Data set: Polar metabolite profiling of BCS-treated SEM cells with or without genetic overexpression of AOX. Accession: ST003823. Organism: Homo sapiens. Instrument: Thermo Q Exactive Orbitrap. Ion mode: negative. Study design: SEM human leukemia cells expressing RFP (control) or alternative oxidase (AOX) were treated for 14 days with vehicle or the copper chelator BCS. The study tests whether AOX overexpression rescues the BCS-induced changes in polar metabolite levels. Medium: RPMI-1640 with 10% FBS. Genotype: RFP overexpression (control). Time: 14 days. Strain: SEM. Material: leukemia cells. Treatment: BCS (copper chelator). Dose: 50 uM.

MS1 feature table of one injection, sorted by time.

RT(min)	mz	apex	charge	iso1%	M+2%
18.08	277.925	5.4e5	-	-	-
18.08	228.943	5.3e5	-	-	-
18.08	162.967	5.0e5	-	-	-
18.08	392.855	4.8e5	-	-	-
18.08	484.850	4.8e5	-	-	-
18.08	228.941	3.6e5	-	-	-
18.08	560.818	3.4e5	-	-	-
18.08	845.730	3.2e5	-	-	-
18.08	932.698	2.7e5	-	-	-
18.08	79.865	2.7e5	-	-	-
18.08	343.897	2.5e5	-	-	-
18.08	789.742	2.5e5	-	-	-
18.08	156.955	2.2e5	-	-	-
18.08	242.947	2.0e5	-	-	-
18.08	228.839	2.0e5	-	-	-
18.08	860.720	1.8e5	-	-	-
18.08	85.752	1.2e5	-	-	-
18.08	129.030	1.1e5	-	-	-
18.08	76.200	1.1e5	-	-	-
18.08	350.929	1.0e5	-	-	-
18.08	100.219	9.9e4	-	-	-
18.08	335.398	9.6e4	-	-	-
18.08	83.726	9.0e4	-	-	-
18.08	313.917	8.5e4	-	-	-
18.08	564.792	8.5e4	-	-	-
18.08	590.814	8.4e4	-	-	-
18.10	522.863	6.5e5	-	-	-
18.10	683.443	4.3e5	-	-	-
18.10	620.815	2.1e5	-	-	-
18.10	334.938	1.9e5	-	-	-
18.10	294.938	1.9e5	-	-	-
18.10	527.330	1.7e5	-	-	-
18.10	628.830	1.5e5	-	-	-
18.10	334.929	1.5e5	-	-	-
18.10	440.923	1.2e5	-	-	-
18.10	228.951	1.1e5	-	-	-
18.10	684.112	9.0e4	-	-	-
18.10	440.810	8.1e4	-	-	-
18.11	758.758	1.3e6	-	-	-
18.11	144.975	1.2e6	-	-	-
18.11	256.927	1.2e6	-	-	-
18.11	189.943	1.0e6	-	-	-
18.11	82.975	9.3e5	-	-	-
18.11	362.891	8.0e5	-	-	-
18.11	526.828	7.7e5	-	-	-
18.11	789.408	7.6e5	-	-	-
18.11	860.052	6.8e5	-	-	-
18.11	767.418	6.2e5	-	-	-
18.11	480.852	5.9e5	-	-	-
18.11	845.229	4.1e5	-	-	-
18.11	171.960	4.0e5	-	-	-
18.11	99.006	3.1e5	-	-	-
18.11	567.831	2.5e5	-	-	-
18.11	984.178	1.8e5	-	-	-
18.11	91.638	1.5e5	-	-	-
18.11	115.003	1.3e5	-	-	-
18.11	335.059	1.2e5	-	-	-
18.11	293.919	9.8e4	-	-	-
18.11	74.962	8.6e4	-	-	-
18.11	73.727	8.6e4	-	-	-
18.11	348.911	6.6e4	-	-	-
18.11	392.938	6.2e4	-	-	-
18.12	244.963	2.2e5	-	-	-
18.12	294.931	1.4e5	-	-	-
18.12	694.804	1.3e5	-	-	-
18.12	641.778	1.1e5	-	-	-
18.12	661.776	7.8e4	-	-	-
18.13	80.012	1.4e6	-	-	-
18.13	368.384	1.3e6	-	-	-
18.13	908.711	1.2e6	-	-	-
18.13	864.723	1.1e6	1	23	-
18.13	230.936	1.0e6	-	-	-
18.13	272.921	9.7e5	-	-	-
18.13	931.697	7.4e5	-	-	-
18.13	613.301	6.2e5	-	-	-
18.13	666.282	5.7e5	-	-	-
18.13	309.951	5.5e5	-	-	-
18.13	633.296	5.3e5	-	-	-
18.13	560.317	5.3e5	-	-	-
18.13	895.373	4.7e5	-	-	-
18.13	588.836	4.1e5	-	-	-
18.13	400.840	3.7e5	-	-	-
18.13	294.886	3.5e5	-	-	-
18.13	203.986	3.4e5	-	-	-
18.13	653.797	3.3e5	-	-	-
18.13	706.784	3.0e5	-	-	-
18.13	188.930	2.8e5	-	-	-
18.13	966.017	2.2e5	-	-	-
18.13	692.785	2.2e5	-	-	-
18.13	878.716	2.1e5	-	-	-
18.13	825.396	2.0e5	-	-	-
18.13	82.973	2.0e5	-	-	-
18.13	185.976	1.8e5	-	-	-
18.13	165.973	1.7e5	-	-	-
18.13	84.991	1.5e5	-	-	-
18.13	574.820	1.4e5	-	-	-
18.13	600.817	1.3e5	-	-	-
18.13	454.851	1.3e5	-	-	-
18.13	403.878	1.1e5	-	-	-
18.13	189.008	1.1e5	-	-	-
18.13	375.923	1.1e5	-	-	-
18.13	481.887	9.0e4	-	-	-
18.13	72.534	9.0e4	-	-	-
18.13	390.923	8.9e4	-	-	-
18.13	460.824	8.6e4	-	-	-
18.13	399.884	7.7e4	-	-	-
18.13	241.217	6.8e4	-	-	-
18.15	580.313	2.1e5	-	-	-
18.15	400.813	2.0e5	-	-	-
18.15	334.854	1.8e5	-	-	-
18.15	294.869	1.8e5	-	-	-
18.15	377.910	1.6e5	-	-	-
18.15	489.853	1.1e5	-	-	-
18.15	453.850	1.2e6	-	-	-
18.15	402.872	8.5e5	-	-	-
18.15	269.958	6.9e5	-	-	-
18.15	732.094	6.3e5	-	-	-
18.15	873.383	5.5e5	-	-	-
18.15	739.261	5.1e5	-	-	-
18.15	508.836	4.4e5	-	-	-
18.15	826.733	4.2e5	-	-	-
18.15	400.847	3.2e5	-	-	-
18.15	898.710	2.8e5	-	-	-
18.15	646.790	2.0e5	-	-	-
18.15	237.932	1.7e5	-	-	-
18.15	136.983	1.5e5	-	-	-
18.15	188.871	1.2e5	-	-	-
18.15	235.170	8.5e4	-	-	-
18.15	540.820	6.6e4	-	-	-
18.18	96.988	1.2e6	-	-	-
18.18	190.943	6.1e5	-	-	-
18.18	838.062	6.0e5	-	-	-
18.18	468.855	5.3e5	-	-	-
18.18	123.971	4.3e5	-	-	-
18.18	162.953	3.7e5	-	-	-
18.18	759.765	3.5e5	-	-	-
18.18	220.179	2.8e5	-	-	-
18.18	167.961	2.8e5	-	-	-
18.18	825.062	2.1e5	-	-	-
18.18	168.962	2.1e5	-	-	-
18.18	306.922	1.9e5	-	-	-
18.18	163.994	1.6e5	-	-	-
18.18	838.730	1.5e5	-	-	-
18.18	76.200	1.5e5	-	-	-
18.18	417.902	1.4e5	-	-	-
18.18	297.914	1.4e5	-	-	-
18.18	719.098	1.1e5	-	-	-
18.18	295.037	9.9e4	-	-	-
18.18	72.535	9.3e4	-	-	-
18.18	400.655	8.4e4	-	-	-
18.18	699.777	7.6e4	-	-	-
18.20	124.972	2.9e5	-	-	-
18.20	163.015	2.0e5	-	-	-
18.20	152.989	1.2e5	-	-	-
18.20	123.003	1.2e5	-	-	-
18.20	364.879	1.2e5	-	-	-
18.20	102.990	1.1e5	-	-	-
18.23	129.019	4.3e5	-	-	-
18.23	228.947	1.8e5	-	-	-
18.23	139.001	1.4e5	-	-	-
18.23	154.947	1.3e5	-	-	-
18.23	84.991	1.3e5	-	-	-
18.23	112.988	1.2e5	-	-	-
18.23	412.886	8.6e4	-	-	-
18.25	315.402	1.4e5	-	-	-
18.28	127.003	1.2e5	-	-	-
18.28	359.891	8.3e4	-	-	-
18.28	188.956	8.2e4	-	-	-
18.28	313.917	7.8e4	-	-	-
18.28	218.968	6.6e4	-	-	-
18.28	334.733	6.4e4	-	-	-
18.30	122.972	1.6e5	-	-	-
18.30	400.895	1.5e5	-	-	-
18.30	122.972	1.4e5	-	-	-
18.30	944.028	1.1e5	-	-	-
18.30	101.989	9.8e4	-	-	-
18.30	122.931	8.7e4	-	-	-
18.33	191.950	7.0e4	-	-	-
18.33	222.915	6.4e4	-	-	-
18.35	266.929	1.8e5	-	-	-
18.35	124.001	1.8e5	-	-	-
18.40	115.003	7.1e4	-	-	-
18.40	228.841	6.7e4	-	-	-
18.42	746.747	1.3e5	-	-	-
18.42	200.957	9.6e4	-	-	-
18.44	693.766	1.1e5	-	-	-
18.44	567.802	6.9e4	-	-	-
18.45	408.855	3.1e5	-	-	-
18.45	375.869	1.9e5	-	-	-
18.45	726.750	1.6e5	-	-	-
18.45	640.782	1.3e5	-	-	-
18.45	620.785	1.2e5	-	-	-
18.45	799.731	1.1e5	-	-	-
18.45	832.714	9.7e4	-	-	-
18.47	673.770	1.1e5	1	27	-
18.48	840.705	2.1e5	-	-	-
18.48	734.737	1.8e5	-	-	-
18.48	779.734	1.2e5	-	-	-
18.48	946.669	1.1e5	-	-	-
18.48	754.736	8.7e4	-	-	-
18.48	93.019	8.0e4	-	-	-
18.49	628.773	2.8e5	1	9	-
18.49	681.756	8.0e4	-	-	-
18.49	648.769	6.9e4	-	-	-
18.50	350.870	1.4e6	1	4	5
18.50	416.842	1.2e6	1	5	-
18.50	456.834	6.7e5	1	7	-
18.50	522.805	4.3e5	-	-	-
18.50	355.873	2.5e5	-	-	-
18.50	562.800	2.3e5	-	-	-
18.50	312.875	1.4e5	-	-	-
18.50	856.679	1.0e5	-	-	-
18.50	383.856	7.9e4	-	-	-
18.50	392.881	6.9e4	-	-	-
18.50	432.873	6.2e4	-	-	-
18.52	326.909	8.9e4	-	-	-
18.52	363.860	6.5e4	-	-	-
18.53	178.934	1.2e6	-	-	-
18.53	472.808	2.8e5	-	-	-
18.53	246.904	1.7e5	-	-	-
18.53	644.747	1.5e5	-	-	-
18.53	750.714	1.2e5	-	-	-
18.53	578.774	1.0e5	-	-	-
18.53	180.932	9.1e4	-	-	-
18.53	286.916	8.9e4	-	-	-
18.53	284.898	7.4e4	-	-	-
18.53	311.881	7.1e4	-	-	-
18.55	432.816	4.6e5	1	5	13
18.55	538.779	1.7e5	-	-	-
18.55	220.944	8.2e4	-	-	-
18.55	424.829	7.6e4	1	26	-
18.55	368.842	6.5e4	-	-	-
18.55	366.844	5.4e5	-	-	-
18.55	129.019	4.5e5	-	-	-
18.55	554.755	1.3e5	-	-	-
18.55	660.720	1.1e5	-	-	-
18.55	594.747	8.8e4	-	-	-
18.55	766.687	7.0e4	-	-	-
18.57	488.782	1.8e5	-	-	-
18.57	676.697	7.0e4	1	28	-
18.58	182.931	1.2e6	1	3	8
18.58	326.852	8.3e5	1	4	14
18.58	200.942	1.2e5	-	-	-
18.58	161.957	9.7e4	-	-	-
18.60	448.790	3.0e5	1	9	20
18.60	262.878	1.9e5	-	-	-
18.60	570.729	1.2e5	-	-	-
18.60	260.879	1.3e6	-	-	-
18.60	382.818	3.6e5	-	-	-
18.60	504.756	1.5e5	-	-	-
18.60	156.952	1.2e5	-	-	-
18.60	384.816	8.9e4	-	-	-
18.62	342.826	6.3e5	1	4	-
18.62	586.703	9.6e4	-	-	-
18.63	464.764	2.7e5	-	-	-
18.63	180.952	8.1e4	-	-	-
18.63	466.761	6.7e4	-	-	-
18.65	344.824	1.4e5	-	-	-
18.65	520.729	1.2e5	-	-	-
18.65	400.790	8.8e4	-	-	-
18.65	222.885	4.6e5	-	-	-
18.65	398.792	3.4e5	-	-	-
18.65	194.908	2.0e5	-	-	-
18.65	602.676	8.3e4	1	11	-
18.67	276.854	9.9e5	-	-	-
18.67	480.737	2.2e5	-	-	-
18.67	278.852	2.2e5	-	-	-
18.68	360.797	1.7e5	-	-	-
18.68	320.844	1.0e5	-	-	-
18.68	97.984	8.1e4	-	-	-
18.70	482.735	8.0e4	-	-	-
18.71	115.076	6.8e5	-	-	-
18.71	358.799	5.4e5	1	4	-
18.71	200.903	1.5e5	-	-	-
18.71	74.968	1.2e5	-	-	-
18.71	536.703	1.0e5	-	-	-
18.71	338.816	6.3e4	-	-	-
18.73	414.766	2.6e5	-	-	-
18.73	618.652	8.4e4	-	-	-
18.73	95.986	1.2e6	-	-	-
18.73	139.976	8.8e5	-	-	-
18.73	129.019	4.7e5	-	-	-
18.75	238.859	5.3e5	-	-	-
18.76	198.905	1.0e6	-	-	-
18.76	154.915	9.5e5	-	-	-
18.76	292.827	5.5e5	1	3	26
18.76	118.958	4.2e5	-	-	-
18.76	336.818	2.0e5	-	-	-
18.76	156.914	1.3e5	-	-	-
18.76	376.772	1.2e5	-	-	-
18.76	416.764	1.1e5	-	-	-
18.76	512.685	9.6e4	-	-	-
18.76	141.974	7.6e4	-	-	-
18.78	634.626	6.4e4	-	-	-
18.78	496.711	1.9e5	1	8	47
18.78	162.948	1.2e5	-	-	-
18.80	374.773	3.0e5	-	-	-
18.80	430.740	1.2e5	-	-	-
18.84	112.988	8.9e4	-	-	-
18.89	87.045	3.0e5	-	-	-
18.89	93.019	6.6e4	-	-	-
18.97	129.019	4.7e5	-	-	-
19.10	112.988	8.8e4	-	-	-
19.15	99.009	3.1e5	-	-	-
19.15	326.852	1.7e5	-	-	-
19.15	448.789	7.9e4	-	-	-
19.17	244.906	2.3e5	-	-	-
19.17	366.844	1.0e5	-	-	-
19.17	432.816	7.3e4	-	-	-
19.28	310.878	1.3e5	-	-	-
19.30	350.870	7.5e4	-	-	-
19.38	99.009	3.1e5	-	-	-
19.38	115.040	1.9e5	-	-	-
19.41	112.988	8.3e4	-	-	-
19.54	366.970	1.1e5	-	-	-
19.62	80.965	3.3e5	-	-	-
19.75	121.029	5.3e5	-	-	-
19.83	129.019	4.5e5	-	-	-
19.85	112.988	8.1e4	-	-	-
19.93	99.009	3.2e5	-	-	-
